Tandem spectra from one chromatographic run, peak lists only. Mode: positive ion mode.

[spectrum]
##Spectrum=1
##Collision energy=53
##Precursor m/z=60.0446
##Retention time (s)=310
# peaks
| 60.0448 | 1000 |
| 60.0812 | 274 |

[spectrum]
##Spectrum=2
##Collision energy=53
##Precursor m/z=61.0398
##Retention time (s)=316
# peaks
| 61.0401 | 1000 |

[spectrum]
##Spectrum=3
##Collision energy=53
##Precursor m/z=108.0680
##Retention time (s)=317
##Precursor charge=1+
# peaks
| 62.3691 | 521 |
| 91.9490 | 1000 |
| 95.7187 | 670 |

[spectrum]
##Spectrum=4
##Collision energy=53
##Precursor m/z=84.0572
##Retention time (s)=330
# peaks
| 56.0501 | 1000 |
| 60.0450 | 184 |
| 70.9218 | 199 |
| 75.9343 | 195 |

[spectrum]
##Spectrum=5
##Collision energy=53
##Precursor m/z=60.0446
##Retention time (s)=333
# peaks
| 50.0643 | 9 |
| 57.3786 | 11 |
| 60.0448 | 1000 |

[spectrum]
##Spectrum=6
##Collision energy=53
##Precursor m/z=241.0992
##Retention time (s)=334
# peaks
| 91.9516 | 307 |
| 127.0129 | 800 |
| 128.0154 | 1000 |
| 241.1009 | 369 |

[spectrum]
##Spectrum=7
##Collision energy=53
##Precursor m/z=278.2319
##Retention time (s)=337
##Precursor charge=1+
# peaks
| 52.9064 | 274 |
| 88.0761 | 786 |
| 91.9491 | 325 |
| 186.1859 | 533 |
| 278.2340 | 1000 |

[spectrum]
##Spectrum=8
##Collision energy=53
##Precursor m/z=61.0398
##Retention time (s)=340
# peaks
| 61.0401 | 1000 |

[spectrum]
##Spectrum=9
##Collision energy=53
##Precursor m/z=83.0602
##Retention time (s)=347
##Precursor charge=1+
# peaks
| 56.0500 | 1000 |

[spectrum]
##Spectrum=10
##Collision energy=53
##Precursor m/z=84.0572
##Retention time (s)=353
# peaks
| 56.0499 | 1000 |
| 62.0447 | 186 |

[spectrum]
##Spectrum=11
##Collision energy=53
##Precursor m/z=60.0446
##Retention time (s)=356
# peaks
| 60.0449 | 1000 |
| 60.0813 | 207 |

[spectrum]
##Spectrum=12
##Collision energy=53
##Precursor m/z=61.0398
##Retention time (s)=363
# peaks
| 61.0401 | 1000 |

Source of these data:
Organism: Rattus norvegicus
Acquired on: Thermo Q Exactive Orbitrap
Treatment: vehicle (saline)
Time: 3 weeks treatment
Material: serum
Health: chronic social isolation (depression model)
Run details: group: Chronic social isolation; chromatography: HILIC; SeQuant ZIC-HILIC (150 x 2.1mm,5um)
Dataset: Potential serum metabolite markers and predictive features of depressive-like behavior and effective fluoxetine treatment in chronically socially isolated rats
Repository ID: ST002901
